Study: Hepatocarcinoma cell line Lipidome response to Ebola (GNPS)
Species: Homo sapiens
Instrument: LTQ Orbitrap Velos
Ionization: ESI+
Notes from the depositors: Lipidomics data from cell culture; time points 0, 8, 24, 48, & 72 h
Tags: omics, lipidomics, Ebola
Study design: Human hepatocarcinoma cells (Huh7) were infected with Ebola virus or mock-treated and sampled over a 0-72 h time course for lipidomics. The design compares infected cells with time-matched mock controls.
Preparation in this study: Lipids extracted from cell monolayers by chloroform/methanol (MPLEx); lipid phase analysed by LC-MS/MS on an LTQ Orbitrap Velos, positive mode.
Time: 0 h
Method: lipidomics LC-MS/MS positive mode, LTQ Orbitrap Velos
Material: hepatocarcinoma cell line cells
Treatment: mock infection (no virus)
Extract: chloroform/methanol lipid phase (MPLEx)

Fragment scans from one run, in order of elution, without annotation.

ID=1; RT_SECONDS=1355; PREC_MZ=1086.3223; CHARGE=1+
M/Z,rel_int
266.8987,7
269.1875,7
281.0533,30
285.0295,9
299.1883,8
325.1742,8
341.0495,14
355.0739,100
359.1709,6
371.1816,6
429.0853,56
445.2421,19
503.1589,57
519.1987,6
577.0689,21
877.2406,5
965.1726,27
981.0402,6
982.1736,20
996.1007,12
997.9249,10
1037.2493,72
1050.3818,10
1051.3634,32
1053.1233,93
1068.3932,13
1069.1803,53
1070.3409,19
END

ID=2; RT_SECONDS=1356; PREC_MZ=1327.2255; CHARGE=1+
M/Z,rel_int
836.7678,10
911.7756,8
939.1188,14
940.6132,9
1013.2386,21
1027.2285,23
1029.9084,10
1041.8453,9
1087.1846,18
1100.4860,8
1101.2316,39
1115.4540,59
1174.6447,16
1180.6794,8
1188.1595,17
1189.2543,80
1190.0389,9
1196.4165,9
1201.3824,16
1203.3374,37
1205.3073,45
1221.5197,17
1224.9242,15
1243.0916,10
1263.3639,13
1276.5702,33
1277.4216,100
1293.2295,56
END

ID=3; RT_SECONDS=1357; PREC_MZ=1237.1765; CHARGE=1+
M/Z,rel_int
531.4741,6
879.1981,8
893.3137,7
939.2007,5
1011.3146,5
1013.1896,18
1026.3400,7
1027.2281,19
1099.2786,4
1101.0629,84
1113.3470,4
1115.1371,79
1131.3467,6
1188.1355,7
1189.2347,100
1202.7175,8
1203.4148,44
1205.3535,41
1220.4563,18
1221.2806,42
END

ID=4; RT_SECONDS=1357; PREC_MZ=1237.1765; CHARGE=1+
M/Z,rel_int
937.1834,4
966.2339,4
1012.1124,9
1026.2646,15
1100.1069,70
1113.4803,10
1114.2284,35
1116.1112,7
1130.1447,8
1188.1731,100
1201.7181,7
1202.3403,30
1204.1782,46
1219.4977,7
1220.2743,47
END

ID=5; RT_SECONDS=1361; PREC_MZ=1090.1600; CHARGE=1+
M/Z,rel_int
968.2095,7
969.0920,35
1056.5055,11
1057.2120,100
1071.6990,5
1073.1162,58
END

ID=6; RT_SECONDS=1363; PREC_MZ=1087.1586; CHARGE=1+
M/Z,rel_int
968.1174,30
1055.0690,10
1056.1512,100
1071.4249,17
1072.2308,43
END

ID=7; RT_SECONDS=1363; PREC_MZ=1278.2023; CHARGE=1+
M/Z,rel_int
535.4138,21
653.5228,21
670.1494,33
810.8240,22
823.1593,28
833.8910,20
841.9142,20
891.6385,42
907.3941,20
931.9952,21
953.1465,23
988.8311,40
1001.2176,21
1049.0526,24
1078.9592,24
1103.4009,47
1117.3087,77
1189.4984,34
1191.0436,100
1192.7241,25
1193.9231,46
1194.6482,19
1218.5034,19
1220.1279,28
1224.3389,22
1235.2734,57
1247.0817,18
1248.9838,37
END

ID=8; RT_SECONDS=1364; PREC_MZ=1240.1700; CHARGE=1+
M/Z,rel_int
499.3440,8
611.3458,9
707.6887,9
774.9604,7
805.3974,9
834.0756,12
835.1379,7
853.0397,6
949.6093,7
991.9611,8
1014.2518,8
1015.3694,7
1029.2449,13
1102.6069,19
1103.3146,39
1117.2932,44
1133.3546,9
1179.9333,8
1182.2321,6
1190.5509,14
1191.1910,100
1196.3778,12
1205.3743,34
1206.6066,11
1207.3140,56
1222.2629,24
1223.2667,44
1230.7179,11
END

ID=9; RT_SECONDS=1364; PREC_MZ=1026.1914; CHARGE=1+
M/Z,rel_int
147.0661,21
149.0450,89
150.0439,14
167.0556,12
221.0846,48
222.0841,10
225.0433,22
239.0952,21
281.0517,17
299.0623,16
359.0302,13
400.9834,16
401.9902,9
460.9520,26
461.9517,19
534.9707,27
535.9742,27
594.9366,33
595.9377,47
608.9907,11
609.9888,14
641.8506,8
654.8983,18
655.9055,34
669.9541,17
728.9252,45
729.9228,100
743.9750,25
END

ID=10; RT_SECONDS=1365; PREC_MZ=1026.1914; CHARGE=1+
M/Z,rel_int
817.1241,5
831.2015,5
905.1677,45
993.1887,100
1009.2223,11
END

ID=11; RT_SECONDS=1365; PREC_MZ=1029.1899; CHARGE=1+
M/Z,rel_int
834.1388,5
907.3203,11
908.1755,37
995.3315,17
996.2202,100
1012.2574,13
END

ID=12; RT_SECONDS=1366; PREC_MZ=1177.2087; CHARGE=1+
M/Z,rel_int
879.2701,5
953.1415,10
966.2107,5
967.1685,20
1040.2897,10
1041.1718,38
1054.2797,5
1055.2819,32
1128.3052,7
1129.2019,52
1143.1527,100
1145.2230,10
1160.7283,18
1161.3453,20
END

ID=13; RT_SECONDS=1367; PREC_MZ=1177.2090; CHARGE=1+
M/Z,rel_int
878.0254,5
952.1276,19
965.4308,4
966.1053,22
1039.3571,9
1040.2493,52
1053.1453,4
1054.1942,28
1127.5768,11
1128.2239,49
1142.1980,100
1144.2024,16
1160.1646,39
END

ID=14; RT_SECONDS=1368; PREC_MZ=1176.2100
M/Z,rel_int
743.2403,4
877.1310,8
951.2235,22
965.1758,18
1039.2476,58
1053.2810,32
1126.0519,4
1127.3771,49
1139.7863,4
1140.7275,18
1141.3767,100
1143.4579,11
1158.1915,5
1159.2969,38
END

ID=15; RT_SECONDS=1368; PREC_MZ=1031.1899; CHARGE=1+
M/Z,rel_int
149.0445,100
150.0439,25
151.0416,24
221.0836,42
222.0856,23
223.0827,18
239.0968,15
293.1809,13
400.0475,13
402.9791,18
448.9642,13
463.9529,18
508.2045,15
535.9552,14
537.9619,21
596.9205,18
597.9306,25
598.9310,16
599.9373,16
644.1266,14
658.9025,19
659.9005,26
730.9231,24
731.9241,46
732.9227,58
733.9182,94
747.9705,20
832.4913,13
END

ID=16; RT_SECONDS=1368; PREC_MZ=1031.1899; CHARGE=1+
M/Z,rel_int
908.4307,7
909.2542,9
910.2045,39
997.1565,9
998.2359,100
1013.5729,5
1014.3281,12
END

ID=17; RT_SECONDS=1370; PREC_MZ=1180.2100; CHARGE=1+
M/Z,rel_int
749.6740,4
879.1534,6
880.0011,7
881.0597,8
895.1462,7
953.0956,7
954.1119,11
955.1522,16
967.1578,7
968.1895,18
969.1579,18
1041.2269,24
1042.2174,21
1043.1846,91
1056.3146,7
1057.2130,29
1059.3369,4
1072.6758,6
1095.2709,9
1131.0769,93
1144.7443,44
1145.3723,100
1147.2480,19
1162.0596,12
1163.1454,24
END

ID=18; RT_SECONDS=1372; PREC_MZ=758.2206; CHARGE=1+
M/Z,rel_int
147.0657,12
149.0449,70
167.0554,12
207.0323,8
221.0845,52
223.0637,5
225.0431,33
239.0951,21
266.9989,5
281.0512,100
285.0096,16
299.0619,95
326.9661,11
341.0178,69
344.9765,21
355.0702,50
359.0286,68
400.9846,6
415.0370,66
429.0888,18
475.0035,7
503.1081,5
END

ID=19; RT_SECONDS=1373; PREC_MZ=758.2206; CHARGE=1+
M/Z,rel_int
221.1019,5
281.0496,92
299.0287,28
341.0344,20
355.0734,18
359.0113,6
415.0460,11
429.0883,60
503.1284,100
END

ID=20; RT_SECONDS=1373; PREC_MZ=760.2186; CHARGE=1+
M/Z,rel_int
147.0656,16
149.0449,95
167.0554,18
221.0844,57
222.0849,16
223.0799,13
225.0432,39
239.0953,20
281.0512,100
282.0515,37
283.0486,37
285.0096,14
299.0620,81
300.0621,35
301.0593,33
341.0177,51
342.0184,28
343.0161,33
344.9770,17
355.0704,34
356.0708,22
357.0676,25
359.0288,49
360.0290,26
361.0260,32
415.0372,36
416.0371,28
417.0350,42
END

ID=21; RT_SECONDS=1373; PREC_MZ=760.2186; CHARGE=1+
M/Z,rel_int
149.0449,100
151.0416,35
221.0842,54
222.0850,25
223.0808,34
225.0435,39
227.0392,23
281.0513,69
282.0519,53
283.0484,71
284.0486,24
299.0617,60
300.0625,50
301.0594,74
341.0173,29
342.0182,27
343.0159,58
344.0166,26
356.0717,22
357.0677,38
359.0302,31
360.0292,26
361.0263,64
362.0271,23
416.0376,23
417.0345,52
418.0345,30
419.0324,28
END

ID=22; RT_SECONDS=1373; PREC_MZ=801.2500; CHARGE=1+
M/Z,rel_int
184.0227,100
185.0548,12
676.8989,4
741.6882,4
782.7876,21
783.9019,8
END

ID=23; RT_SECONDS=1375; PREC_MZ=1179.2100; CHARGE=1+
M/Z,rel_int
419.6709,5
610.0344,4
684.9912,5
866.0892,5
880.3324,6
953.2882,6
954.2300,22
967.5602,12
968.2508,11
1040.6937,8
1041.4305,22
1042.2825,83
1055.7174,10
1056.3593,13
1067.8539,5
1072.0261,21
1084.9161,5
1130.3047,49
1143.2360,20
1144.4275,100
1145.5010,9
1146.4259,6
1161.1827,9
1162.4626,7
END

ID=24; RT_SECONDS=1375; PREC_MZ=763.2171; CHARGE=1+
M/Z,rel_int
281.1128,37
282.1404,48
283.1075,85
284.0797,56
285.0923,39
298.9974,14
300.0493,14
301.0942,31
302.1150,18
303.1227,12
343.0951,16
344.0859,12
345.0763,11
357.1372,12
358.1620,13
359.2329,12
430.1613,13
431.1716,35
432.1638,51
433.1535,49
434.1493,25
435.1682,11
504.2409,15
505.2173,42
506.2083,72
507.1918,100
508.1788,71
509.1561,32
END

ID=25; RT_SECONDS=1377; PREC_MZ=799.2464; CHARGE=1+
M/Z,rel_int
184.1252,100
657.7248,38
658.7327,9
738.4969,6
739.7659,12
781.9456,15
END

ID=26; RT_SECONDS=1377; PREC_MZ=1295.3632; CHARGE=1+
M/Z,rel_int
281.0793,7
327.0455,4
341.1229,19
341.9919,8
355.2202,26
356.2347,11
357.1206,14
373.2051,5
429.2092,36
430.2260,16
431.1719,9
445.0879,8
446.3325,5
503.2158,12
505.3359,8
519.2736,4
653.2057,4
1022.1555,5
1239.0211,4
1244.3860,4
1259.3622,7
1260.2676,26
1261.3770,100
1261.9918,6
END

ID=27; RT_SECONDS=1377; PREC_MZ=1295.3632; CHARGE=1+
M/Z,rel_int
282.1049,7
300.2997,6
325.1212,10
326.2685,10
341.0081,22
342.1043,12
355.1750,96
356.3045,30
371.2363,18
416.2664,9
429.2295,61
430.2238,42
446.3370,17
501.9590,7
503.2432,30
504.2067,24
519.3433,10
634.8887,6
797.2593,12
889.4428,7
1088.7760,10
1215.2306,7
1243.9052,8
1258.2026,21
1259.1217,54
1259.9297,100
1260.6765,99
1277.7563,7
END

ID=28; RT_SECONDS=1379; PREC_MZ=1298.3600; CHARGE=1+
M/Z,rel_int
267.1530,11
281.0532,14
297.1873,10
325.0849,12
356.2281,37
357.2319,12
358.2525,10
371.1388,8
430.1708,14
431.2212,17
504.2911,14
505.0808,14
507.0653,16
520.2693,15
522.2454,25
580.2245,14
801.9647,12
813.6348,12
826.8756,8
892.4649,10
898.8815,9
1020.2160,11
1210.5554,11
1245.3751,12
1247.0806,20
1258.1107,11
1262.3596,50
1263.4552,100
END

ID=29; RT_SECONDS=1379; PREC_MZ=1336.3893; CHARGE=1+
M/Z,rel_int
288.0407,22
447.9776,8
702.3732,8
753.2144,6
782.6783,61
845.3976,19
863.9441,22
864.8732,8
938.1985,11
945.4083,11
993.9780,17
1011.2858,12
1039.2012,9
1086.0581,7
1092.7996,22
1184.2866,21
1193.9464,29
1247.6956,14
1248.3311,100
1255.4661,29
1258.3735,16
1278.1530,8
1282.3425,9
1317.0602,15
END

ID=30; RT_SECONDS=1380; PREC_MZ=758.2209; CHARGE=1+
M/Z,rel_int
147.0656,14
149.0450,75
167.0555,12
207.0328,6
221.0845,53
225.0430,35
239.0953,18
266.9992,5
281.0512,100
285.0097,15
295.1025,5
299.0619,92
326.9653,10
341.0178,75
344.9766,20
355.0704,53
359.0288,67
415.0370,62
429.0888,20
475.0005,6
END

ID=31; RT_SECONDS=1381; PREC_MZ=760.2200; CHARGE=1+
M/Z,rel_int
147.0655,21
149.0449,91
221.0844,57
222.0853,13
223.0805,17
225.0434,36
239.0954,24
281.0512,100
282.0516,35
283.0487,38
285.0092,18
299.0619,82
300.0623,34
301.0592,37
341.0175,56
342.0180,27
343.0160,35
344.9764,16
355.0702,48
356.0699,18
357.0676,29
359.0285,43
360.0288,28
361.0271,43
415.0367,32
416.0387,20
417.0350,42
431.0886,13
END

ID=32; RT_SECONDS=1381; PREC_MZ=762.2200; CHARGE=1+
M/Z,rel_int
223.1611,10
281.0401,69
282.0899,51
283.0513,76
284.0739,26
285.0470,21
299.0952,15
300.1060,19
301.0955,30
302.1516,13
303.1631,10
343.1534,18
356.1773,10
357.1984,20
358.1658,12
417.9757,9
429.1151,15
430.1102,15
431.1995,55
432.2081,22
433.1512,28
503.3358,12
504.2766,22
505.2173,83
506.2527,60
507.1640,100
638.7618,15
745.2270,14
END

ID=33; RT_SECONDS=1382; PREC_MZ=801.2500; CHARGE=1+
M/Z,rel_int
184.0480,100
185.1437,19
659.6447,6
742.2761,4
782.7196,20
783.8131,9
END

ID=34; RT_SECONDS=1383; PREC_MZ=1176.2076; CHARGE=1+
M/Z,rel_int
385.0728,7
729.1038,12
832.3665,8
842.9938,8
892.3112,15
954.0317,9
965.3749,10
966.3295,33
1039.3135,20
1040.2911,57
1053.3608,8
1054.4647,35
1059.7550,9
1069.5840,14
1070.3778,30
1089.2218,8
1092.1704,8
1098.0074,8
1127.1711,13
1128.2601,100
1141.3656,24
1142.4354,82
1143.6880,10
1144.4343,22
1158.4996,8
1160.1462,88
1160.8883,18
1161.5155,10
END

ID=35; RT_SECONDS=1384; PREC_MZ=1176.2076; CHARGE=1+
M/Z,rel_int
415.1691,5
817.2138,16
831.2057,7
842.8044,7
863.1967,5
877.0241,10
891.2101,6
905.5544,6
951.1469,22
965.2780,30
999.8480,5
1039.2842,53
1053.3038,44
1069.3320,29
1087.3069,6
1088.3256,18
1102.6395,5
1115.9451,11
1118.1630,4
1127.2572,56
1140.3401,18
1141.4186,57
1143.0524,19
1143.8927,7
1145.0806,5
1154.5281,8
1157.8115,6
1159.2294,100
END

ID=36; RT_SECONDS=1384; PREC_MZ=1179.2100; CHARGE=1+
M/Z,rel_int
706.5340,16
749.6636,35
805.1158,22
849.0282,21
865.3665,16
874.8301,17
879.1068,14
906.3034,24
907.3385,22
952.2946,30
953.0070,22
954.2299,31
968.2802,20
1042.2402,34
1054.5607,17
1056.2825,19
1058.9609,24
1072.2045,29
1094.5128,15
1129.5383,33
1130.3960,100
1142.9781,24
1144.4742,99
1146.3076,45
1161.4200,90
1162.5259,87
1163.2191,27
1164.3511,23
END

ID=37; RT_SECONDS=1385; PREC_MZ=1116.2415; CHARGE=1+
M/Z,rel_int
804.0870,4
832.2498,7
892.2030,12
905.3120,9
906.3247,30
980.2578,19
994.1558,100
994.8356,6
1009.7148,23
1010.3491,37
1068.3208,18
1082.2454,13
1084.3990,12
1099.5630,7
1100.3392,15
END

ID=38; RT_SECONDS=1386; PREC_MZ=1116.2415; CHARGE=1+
M/Z,rel_int
817.1146,10
831.1641,5
891.1854,7
905.1910,30
979.2209,22
991.9188,4
993.1927,100
1008.5117,7
1009.2641,37
1067.2032,31
1081.2535,16
1083.3290,6
1098.4741,9
1099.2396,19
END

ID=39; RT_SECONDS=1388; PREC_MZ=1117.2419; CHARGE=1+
M/Z,rel_int
746.1176,4
819.4144,6
820.2880,7
834.0938,5
893.1726,5
894.2531,9
906.2988,5
907.4059,13
908.2020,15
980.5601,6
981.3698,5
982.2634,17
994.6616,14
995.4725,36
996.2428,100
1010.6461,6
1011.6793,17
1012.4468,40
1069.1415,4
1070.1836,35
1084.3160,13
1086.1755,13
1087.1985,5
1101.0437,9
1102.2155,44
END

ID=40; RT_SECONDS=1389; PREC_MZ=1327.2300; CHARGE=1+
M/Z,rel_int
341.2602,9
700.7604,7
794.6687,15
832.8660,9
843.7861,9
864.2714,8
893.8642,12
938.2292,7
938.9094,11
964.8503,11
1011.2563,9
1012.6368,13
1025.0280,8
1026.2573,18
1039.3486,7
1114.3820,38
1153.2079,7
1173.0253,22
1174.3889,8
1188.2178,100
1201.4741,37
1202.5183,80
1204.4851,30
1220.2030,37
1240.0507,11
1276.2938,68
1280.8442,11
1292.2921,53
END

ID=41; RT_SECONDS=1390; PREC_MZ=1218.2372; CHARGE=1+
M/Z,rel_int
466.3772,49
679.6313,33
745.2147,85
823.9007,25
835.5871,34
877.5532,20
938.6338,75
975.2041,25
976.9091,28
988.8843,62
1044.0256,37
1054.7522,71
1058.0924,24
1062.0328,46
1075.0131,49
1084.8890,67
1098.8325,100
1126.0995,76
1131.1703,86
1147.5334,25
1158.8519,44
1160.7390,34
1166.9894,51
1182.9199,94
1201.4856,27
1202.1368,55
1204.4323,34
END

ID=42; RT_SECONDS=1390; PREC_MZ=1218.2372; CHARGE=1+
M/Z,rel_int
490.1725,28
541.5790,27
662.8173,39
791.7283,25
802.1472,35
832.3464,64
847.9344,32
849.6895,25
871.9380,27
881.4682,29
937.1135,32
954.6294,46
985.6743,29
1008.8962,38
1023.6089,31
1030.4282,35
1043.8820,31
1044.8604,28
1054.0920,31
1056.5619,27
1097.7751,53
1132.0060,48
1158.2233,27
1163.8623,56
1173.7329,39
1183.1987,44
1199.3452,100
1202.5021,43
END

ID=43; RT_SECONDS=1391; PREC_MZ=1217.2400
M/Z,rel_int
305.1652,25
473.2703,28
594.0255,27
729.7739,19
759.5331,31
760.7207,20
766.9666,20
835.3661,23
841.0059,47
881.0323,23
895.7071,25
899.9447,24
1016.0387,19
1031.9586,19
1041.3342,20
1043.7980,20
1067.9722,20
1087.2838,20
1096.8312,28
1127.4216,36
1157.2114,31
1158.9551,99
1171.4965,21
1173.1893,33
1177.2885,22
1178.3474,26
1181.7677,41
1199.3513,100
END

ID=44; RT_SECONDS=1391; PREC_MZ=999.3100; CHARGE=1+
M/Z,rel_int
269.0876,15
281.0682,21
325.0757,18
327.0716,14
341.1109,52
342.0466,21
343.2174,14
355.1019,100
356.1969,55
357.2069,51
358.2500,42
359.1454,18
371.2673,66
372.2650,71
373.1217,37
374.1903,23
429.2621,39
430.1971,60
431.1771,39
445.1357,38
446.2808,25
447.1846,53
448.3090,30
505.2776,16
521.3007,18
914.9085,19
923.7916,42
981.4683,22
END

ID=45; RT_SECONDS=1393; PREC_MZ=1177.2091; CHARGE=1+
M/Z,rel_int
356.4241,30
493.3473,37
588.4987,58
603.8344,21
608.7336,24
661.3949,86
670.2655,55
832.8295,35
842.7126,47
860.9184,42
876.7861,29
918.6137,91
949.7031,40
952.3099,64
955.1395,82
965.3552,36
994.7991,21
1015.1003,66
1018.1948,28
1026.0319,30
1089.3990,62
1092.2737,69
1117.7295,30
1128.5923,35
1141.0718,55
1142.8585,91
1150.6655,66
1158.8849,100
END

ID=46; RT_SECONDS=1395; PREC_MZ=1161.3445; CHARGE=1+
M/Z,rel_int
324.9845,36
429.2655,24
481.8159,30
714.8774,29
755.8312,23
758.0642,21
762.9190,26
783.4736,30
804.9425,29
812.7708,34
815.6918,34
829.6077,26
836.9402,21
839.8597,21
877.5385,49
931.8687,21
997.6402,40
998.9343,38
1060.2921,21
1077.7551,26
1081.0043,38
1108.8744,33
1113.4701,36
1118.5996,29
1119.9827,65
1127.3110,57
1134.1146,39
1145.0560,100
END

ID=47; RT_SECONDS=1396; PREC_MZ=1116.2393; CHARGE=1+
M/Z,rel_int
817.0706,14
831.2335,6
891.0754,19
905.1475,29
979.1506,41
993.2258,39
1009.2880,21
1067.1726,58
1080.3558,12
1081.2800,100
1083.2324,18
1098.0157,4
1099.2357,28
END

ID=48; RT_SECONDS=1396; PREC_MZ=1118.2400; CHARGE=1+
M/Z,rel_int
819.1210,5
833.1112,5
893.3010,11
907.2174,20
980.6411,7
981.2838,34
994.4404,8
995.3837,31
1010.5286,7
1011.3307,16
1068.6953,14
1069.3147,45
1082.1260,9
1083.2898,100
1084.6434,7
1085.4586,5
1100.1106,6
1101.2736,22
END

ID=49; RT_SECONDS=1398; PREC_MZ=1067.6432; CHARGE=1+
M/Z,rel_int
787.3305,12
843.3934,75
899.4567,90
955.5192,100
1011.5806,20
END

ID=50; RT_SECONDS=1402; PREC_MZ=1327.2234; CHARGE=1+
M/Z,rel_int
763.8394,8
776.7994,11
811.8098,7
835.8393,27
836.8105,17
838.1346,7
917.2217,18
933.6875,8
940.2674,12
1027.5253,7
1087.0205,7
1100.0089,12
1101.1727,46
1115.3959,27
1189.3306,100
1205.3175,10
1220.6400,10
1221.4702,15
1224.5269,12
1240.4935,15
1268.2958,15
1269.1041,8
1270.1088,10
1276.6744,54
1277.3439,73
1293.0397,55
1297.6473,13
1310.3995,20
END

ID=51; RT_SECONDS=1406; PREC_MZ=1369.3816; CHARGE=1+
M/Z,rel_int
281.1827,5
282.0039,4
327.0234,6
341.0479,8
355.1420,62
356.1740,6
357.2077,12
371.2537,4
415.0930,4
429.2754,16
430.2690,11
431.1998,11
445.2050,12
446.1229,5
500.8668,8
503.3192,19
505.2021,18
520.3754,4
582.3544,4
681.4675,5
1199.3130,5
1285.2358,4
1295.7262,4
1317.1747,5
1319.1588,10
1333.0822,7
1334.2025,20
1335.4391,100
END
